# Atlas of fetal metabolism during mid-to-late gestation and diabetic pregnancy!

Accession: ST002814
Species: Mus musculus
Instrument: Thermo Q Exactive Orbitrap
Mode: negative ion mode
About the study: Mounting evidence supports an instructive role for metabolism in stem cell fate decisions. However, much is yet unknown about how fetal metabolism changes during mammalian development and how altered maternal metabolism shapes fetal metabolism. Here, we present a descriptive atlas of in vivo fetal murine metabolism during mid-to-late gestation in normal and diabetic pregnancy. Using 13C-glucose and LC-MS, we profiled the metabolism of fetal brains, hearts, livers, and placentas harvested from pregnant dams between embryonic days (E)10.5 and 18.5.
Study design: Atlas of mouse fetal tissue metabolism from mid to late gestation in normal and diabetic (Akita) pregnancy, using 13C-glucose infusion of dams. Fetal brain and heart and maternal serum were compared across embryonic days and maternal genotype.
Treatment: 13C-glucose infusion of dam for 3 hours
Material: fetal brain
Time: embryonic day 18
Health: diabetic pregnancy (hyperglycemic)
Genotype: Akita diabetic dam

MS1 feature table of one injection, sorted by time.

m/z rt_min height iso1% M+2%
276.0241 9.22 8.6e4 - -
264.0383 9.22 8.0e4 - -
198.9166 9.22 8.0e4 - -
118.0122 9.22 7.0e4 - -
738.9819 9.22 6.6e4 - -
171.9993 9.22 5.9e4 - -
641.0051 9.22 5.2e4 - -
239.9794 9.22 5.2e4 - -
412.8683 9.22 4.8e4 - -
662.9867 9.22 4.7e4 - -
406.0329 9.22 4.6e4 - -
196.8935 9.22 4.5e4 - -
488.8756 9.22 4.4e4 - -
457.9846 9.22 4.3e4 - -
72.9915 9.22 3.8e4 - -
356.8606 9.22 3.8e4 - -
330.8784 9.22 3.8e4 - -
478.9201 9.22 3.7e4 - -
261.0066 9.22 3.4e4 - -
72.0157 9.22 3.1e4 - -
350.0242 9.22 2.5e4 - -
259.1327 9.22 2.3e4 - -
484.9850 9.27 1.6e5 - -
390.0188 9.27 1.6e5 - -
183.0278 9.27 1.1e5 - -
391.0222 9.27 1.0e5 - -
549.0611 9.27 8.7e4 - -
132.9987 9.27 8.0e4 - -
134.0216 9.27 6.5e4 - -
349.0206 9.27 6.2e4 - -
510.8586 9.27 6.1e4 - -
476.9567 9.27 5.4e4 - -
392.0251 9.27 5.3e4 - -
574.9338 9.27 5.0e4 - -
232.9969 9.27 4.7e4 - -
295.0524 9.27 4.5e4 - -
475.0286 9.27 4.1e4 - -
454.8373 9.27 4.0e4 - -
312.9767 9.27 3.4e4 - -
393.0428 9.27 3.3e4 - -
532.8391 9.27 3.0e4 - -
314.9791 9.27 2.9e4 - -
272.9466 9.27 2.8e4 - -
293.0457 9.32 1.9e5 - -
132.9969 9.32 1.9e5 - -
417.0193 9.32 1.1e5 - -
182.8989 9.32 8.4e4 - -
294.0488 9.32 7.1e4 - -
134.0341 9.32 6.3e4 - -
446.9752 9.32 6.2e4 - -
377.0114 9.32 4.5e4 - -
185.0265 9.32 3.6e4 - -
419.0255 9.32 2.7e4 - -
314.9645 9.32 2.6e4 - -
367.0091 9.32 2.3e4 - -
216.9150 9.32 2.2e4 - -
182.9377 9.38 1.3e5 - -
411.9943 9.38 1.1e5 - -
535.0352 9.38 7.8e4 - -
497.0533 9.38 7.8e4 - -
336.8858 9.38 5.6e4 - -
135.0462 9.38 5.4e4 - -
135.0707 9.38 5.4e4 - -
236.9871 9.38 3.7e4 - -
232.9014 9.38 3.1e4 - -
426.9124 9.38 3.1e4 - -
322.0523 9.38 3.0e4 - -
207.0926 9.38 2.9e4 - -
408.9904 9.38 2.6e4 - -
276.8943 9.38 2.5e4 - -
313.1702 9.38 2.3e4 - -
206.9359 9.38 2.1e4 - -
94.9689 9.38 2.0e4 - -
415.0354 9.43 1.2e5 - -
423.0211 9.43 7.5e4 - -
307.1502 9.43 6.4e4 - -
242.0331 9.43 5.6e4 - -
328.9362 9.43 5.6e4 - -
763.1896 9.43 5.1e4 - -
390.9534 9.43 4.8e4 - -
304.9813 9.43 3.7e4 - -
364.9569 9.43 2.9e4 - -
379.0173 9.43 2.8e4 - -
861.1655 9.43 2.6e4 - -
232.8925 9.43 2.0e4 - -
571.0658 9.48 1.8e5 14 -
289.1147 9.48 1.4e5 - -
282.0196 9.48 8.7e4 38 -
346.9465 9.48 8.3e4 - -
135.0111 9.48 6.5e4 - -
361.0070 9.48 3.9e4 - -
298.0453 9.48 3.7e4 - -
180.9510 9.48 2.9e4 - -
228.9956 9.48 2.5e4 - -
587.0277 9.48 2.0e4 - -
113.0229 9.48 2.0e4 - -
603.9636 9.54 1.7e5 16 -
182.9352 9.54 1.3e5 - -
293.9683 9.54 1.1e5 - -
135.0444 9.54 5.6e4 - -
723.9124 9.54 4.9e4 - -
371.9450 9.54 3.8e4 - -
641.9103 9.54 3.1e4 - -
79.9555 9.54 2.9e4 - -
522.9526 9.54 2.8e4 - -
196.9900 9.54 1.5e4 - -
523.0555 9.59 1.1e5 - -
460.0260 9.59 8.8e4 - -
625.9335 9.59 8.1e4 45 22
252.4898 9.59 7.8e4 - -
480.9706 9.59 7.2e4 - -
516.9711 9.59 5.6e4 - -
536.0671 9.59 5.3e4 - -
543.9328 9.59 5.2e4 - -
323.0276 9.59 4.3e4 - -
609.0862 9.59 3.4e4 - -
647.9141 9.59 3.2e4 - -
126.0016 9.59 3.2e4 - -
369.9563 9.59 3.1e4 - -
542.9262 9.59 2.8e4 - -
565.9581 9.59 2.7e4 - -
176.0186 9.59 2.4e4 - -
545.9656 9.59 2.4e4 - -
583.9640 9.59 2.4e4 - -
310.9875 9.59 2.4e4 - -
153.9967 9.59 2.3e4 - -
707.0636 9.59 2.1e4 - -
428.0262 9.59 1.6e4 - -
271.9992 9.65 1.7e5 12 -
456.0204 9.65 8.3e4 - -
264.4728 9.65 8.1e4 - -
317.0981 9.65 7.7e4 - -
338.9875 9.65 7.5e4 - -
180.5205 9.65 5.7e4 - -
415.0748 9.65 4.3e4 - -
308.9774 9.65 3.6e4 - -
135.0230 9.65 3.5e4 - -
449.0323 9.65 3.4e4 - -
388.9644 9.65 3.2e4 - -
384.0316 9.65 3.1e4 - -
549.9361 9.65 3.1e4 - -
275.0094 9.65 2.9e4 - -
178.9020 9.65 2.2e4 - -
467.0428 9.70 1.3e5 21 -
416.9649 9.70 1.1e5 - -
336.9989 9.70 7.3e4 - -
766.0163 9.70 6.9e4 - -
363.0187 9.70 5.2e4 - -
663.0231 9.70 4.9e4 - -
258.9772 9.70 4.7e4 - -
622.0785 9.70 4.5e4 50 -
742.0661 9.70 4.2e4 - -
393.0064 9.70 4.1e4 - -
184.9887 9.70 3.7e4 - -
787.9915 9.70 3.3e4 - -
476.9567 9.70 3.1e4 - -
254.9902 9.70 2.5e4 - -
400.0403 9.70 2.1e4 - -
185.1535 9.70 1.5e4 - -
263.0350 9.76 1.6e5 - -
182.9551 9.76 1.2e5 - -
378.9801 9.76 9.9e4 - -
182.8963 9.76 9.9e4 - -
545.1007 9.76 9.3e4 - -
264.0384 9.76 9.1e4 - -
160.9607 9.76 8.7e4 - -
339.0350 9.76 5.8e4 - -
281.0033 9.76 5.5e4 - -
522.0603 9.76 5.4e4 - -
282.0282 9.76 5.2e4 - -
220.9821 9.76 4.1e4 - -
262.9621 9.76 3.1e4 - -
373.0991 9.76 2.7e4 - -
260.1244 9.76 2.2e4 - -
200.0025 9.76 2.0e4 - -
470.1088 9.76 1.9e4 - -
236.9475 9.76 1.8e4 - -
205.1587 9.76 1.7e4 - -
141.0906 9.76 1.3e4 - -
566.1213 9.81 1.4e5 40 -
569.1313 9.81 1.1e5 - -
205.0340 9.81 3.6e4 - -
230.9957 9.81 2.8e4 - -
226.9530 9.81 1.6e4 - -
236.1728 9.81 1.5e4 - -
199.0965 9.81 1.5e4 - -
511.1034 9.87 2.1e5 23 -
495.1089 9.87 1.3e5 21 -
492.0848 9.87 9.6e4 - -
545.1481 9.87 8.1e4 - -
296.0072 9.87 6.8e4 - -
513.1200 9.87 6.3e4 - -
479.0361 9.87 5.8e4 - -
475.0853 9.87 5.3e4 - -
121.5181 9.87 5.0e4 - -
585.0934 9.87 4.9e4 - -
200.0550 9.87 4.8e4 - -
130.5330 9.87 4.3e4 - -
129.0417 9.87 4.2e4 - -
75.7707 9.87 4.1e4 - -
406.1817 9.87 3.8e4 - -
810.0779 9.87 3.8e4 - -
108.0364 9.87 3.7e4 - -
184.9509 9.87 3.5e4 - -
683.0713 9.87 3.4e4 - -
244.0453 9.87 2.8e4 - -
415.5191 9.87 2.6e4 - -
832.0537 9.87 2.5e4 - -
156.0288 9.87 2.2e4 - -
443.0965 9.87 2.2e4 - -
349.0530 9.87 2.1e4 - -
615.2575 9.87 2.0e4 - -
827.2651 9.87 1.6e4 - -
294.0278 9.87 1.5e4 - -
282.9617 9.87 1.4e4 - -
443.0151 9.92 1.9e5 15 27
423.0411 9.92 1.6e5 13 -
303.0645 9.92 1.1e5 - -
303.0681 9.92 9.7e4 - -
629.1555 9.92 8.7e4 - -
303.2208 9.92 8.3e4 - -
303.0229 9.92 7.0e4 - -
182.8992 9.92 5.9e4 - -
187.9943 9.92 5.6e4 - -
341.0292 9.92 5.4e4 - -
521.0189 9.92 5.3e4 - -
303.0471 9.92 4.9e4 - -
444.1009 9.92 4.6e4 - -
303.1057 9.92 4.5e4 - -
727.1314 9.92 4.1e4 - -
303.0121 9.92 3.9e4 - -
303.1571 9.92 3.7e4 - -
303.0592 9.92 3.5e4 - -
182.9982 9.92 3.4e4 - -
514.1693 9.92 3.1e4 - -
341.0384 9.92 3.0e4 - -
303.1110 9.92 2.9e4 - -
303.1228 9.92 2.9e4 - -
149.0076 9.92 2.5e4 - -
381.0597 9.92 2.5e4 - -
226.0347 9.92 2.4e4 - -
155.0443 9.92 2.2e4 - -
243.0621 9.92 2.0e4 - -
439.0050 9.92 1.8e4 - -
114.0182 9.92 1.8e4 - -
316.0334 9.92 1.7e4 - -
169.0856 9.92 1.5e4 - -
423.9918 9.92 1.3e4 - -
313.0341 9.92 1.2e4 - -
347.0462 9.98 7.9e4 - -
288.0829 9.98 7.3e4 - -
182.9461 9.98 5.3e4 - -
118.9971 9.98 4.6e4 - -
182.9296 9.98 4.5e4 - -
182.9763 9.98 3.3e4 - -
393.0783 9.98 2.0e4 - -
361.0172 9.98 1.9e4 - -
184.9428 9.98 1.6e4 - -
269.2483 9.98 1.2e4 - -
127.0498 9.98 1.2e4 - -
168.9798 10.03 6.8e4 - -
201.1346 10.03 4.3e4 - -
593.1568 10.03 4.1e4 - -
263.0411 10.03 3.6e4 - -
387.0438 10.03 3.5e4 - -
211.9954 10.03 2.2e4 - -
220.8987 10.03 1.6e4 - -
172.0239 10.03 1.5e4 - -
145.0128 10.03 1.1e4 - -
271.0565 10.08 9.2e4 - -
744.0812 10.08 4.0e4 - -
371.5370 10.08 2.9e4 - -
338.0652 10.08 2.7e4 - -
380.0138 10.08 2.2e4 - -
356.8970 10.08 1.6e4 - -
505.0754 10.08 1.5e4 - -
195.0067 10.08 1.5e4 - -
126.0294 10.08 1.3e4 - -
665.0669 10.08 1.3e4 - -
278.9198 10.08 1.3e4 - -
134.9240 10.08 1.2e4 - -
182.8960 10.14 7.9e4 - -
140.0702 10.14 2.4e4 - -
302.0638 10.14 1.8e4 - -
174.0155 10.14 1.3e4 - -
221.1172 10.14 1.1e4 - -
306.0662 10.19 8.5e4 30 -
649.0943 10.19 7.5e4 33 -
667.0627 10.19 6.3e4 54 56
318.0932 10.19 5.7e4 - -
753.0819 10.19 5.0e4 26 -
175.9974 10.19 4.0e4 - -
747.0691 10.19 3.3e4 - -
630.1166 10.19 3.1e4 - -
184.0600 10.19 2.4e4 - -
569.5505 10.19 2.0e4 - -
769.0493 10.19 1.9e4 - -
720.1072 10.19 1.7e4 - -
307.1504 10.19 1.3e4 - -
308.0716 10.19 1.3e4 - -
851.0569 10.19 1.1e4 - -
588.0732 10.25 1.8e5 20 -
731.1012 10.25 1.6e5 25 10
182.9882 10.25 1.0e5 - -
655.1085 10.25 9.9e4 32 -
259.0123 10.25 9.1e4 - -
254.9809 10.25 6.9e4 - -
298.0230 10.25 5.0e4 - -
275.0876 10.25 4.4e4 - -
182.9806 10.25 4.1e4 - -
822.2308 10.25 3.6e4 - -
682.1109 10.25 3.5e4 - -
641.1070 10.25 3.0e4 - -
671.0752 10.25 3.0e4 - -
829.0751 10.25 2.8e4 - -
293.5333 10.25 2.1e4 - -
807.0961 10.25 2.1e4 - -
677.0895 10.25 2.1e4 - -
374.9855 10.25 1.6e4 - -
274.0562 10.25 1.3e4 - -
152.5333 10.25 1.2e4 - -
160.0237 10.25 1.2e4 - -
157.0605 10.25 1.1e4 - -
200.9852 10.31 1.2e5 - -
262.9527 10.31 1.1e5 - -
204.9977 10.31 7.7e4 - -
210.9712 10.31 6.1e4 - -
610.1112 10.31 5.0e4 - -
304.0778 10.31 4.0e4 - -
340.9297 10.31 2.7e4 - -
362.0310 10.31 2.3e4 - -
554.1211 10.31 2.0e4 - -
209.9749 10.31 1.7e4 - -
287.9525 10.31 1.2e4 - -
138.9861 10.31 1.2e4 - -
246.0611 10.36 2.1e5 - -
247.0564 10.36 1.5e5 - -
78.9576 10.36 1.2e5 - -
166.9738 10.36 1.1e5 - -
288.9490 10.36 6.2e4 - -
228.0504 10.36 4.3e4 - -
244.9517 10.36 4.0e4 - -
351.0559 10.36 3.8e4 - -
186.9639 10.36 3.2e4 - -
229.0457 10.36 2.7e4 - -
228.9203 10.36 1.8e4 - -
139.0056 10.36 1.8e4 - -
366.9258 10.36 1.6e4 - -
169.9840 10.36 1.5e4 - -
775.0617 10.36 1.4e4 - -
96.9935 10.36 1.3e4 - -
125.0593 10.36 1.0e4 - -
313.0032 10.42 5.8e4 - -
365.0348 10.42 3.1e4 - -
390.9804 10.42 2.9e4 - -
180.9801 10.42 2.1e4 - -
196.9221 10.48 1.2e5 - -
216.9178 10.48 1.1e5 - -
288.9865 10.48 8.7e4 - -
308.0471 10.48 8.4e4 - -
272.9212 10.48 7.7e4 - -
271.9242 10.48 7.3e4 - -
272.9136 10.48 6.3e4 - -
401.0490 10.48 5.8e4 - -
254.9031 10.48 5.2e4 - -
330.8913 10.48 5.0e4 - -
176.9315 10.48 4.4e4 - -
152.9162 10.48 4.4e4 - -
238.9001 10.48 4.3e4 - -
232.8826 10.48 4.1e4 - -
136.9386 10.48 3.7e4 - -
96.9836 10.48 3.3e4 - -
404.0420 10.48 3.3e4 - -
238.8900 10.48 3.1e4 - -
336.8672 10.48 2.8e4 - -
192.9087 10.48 2.5e4 - -
134.9146 10.48 2.5e4 - -
395.0866 10.48 2.5e4 - -
96.9614 10.48 2.4e4 - -
314.8952 10.48 2.2e4 - -
296.9208 10.48 2.2e4 - -
254.8654 10.48 2.0e4 - -
218.9432 10.48 1.9e4 - -
96.9460 10.48 1.8e4 - -
339.0257 10.48 1.8e4 - -
232.8922 10.48 1.7e4 - -
79.9555 10.48 1.7e4 - -
330.0289 10.48 1.7e4 - -
336.8771 10.48 1.5e4 - -
294.8951 10.48 1.5e4 - -
312.8915 10.48 1.4e4 - -
254.8744 10.48 1.4e4 - -
260.8822 10.48 1.4e4 - -
184.9253 10.48 1.1e4 - -
182.9904 10.54 1.2e5 - -
182.9379 10.54 1.1e5 - -
275.0168 10.54 8.4e4 17 -
158.9331 10.54 7.1e4 - -
539.9825 10.54 4.8e4 - -
336.0151 10.54 3.6e4 - -
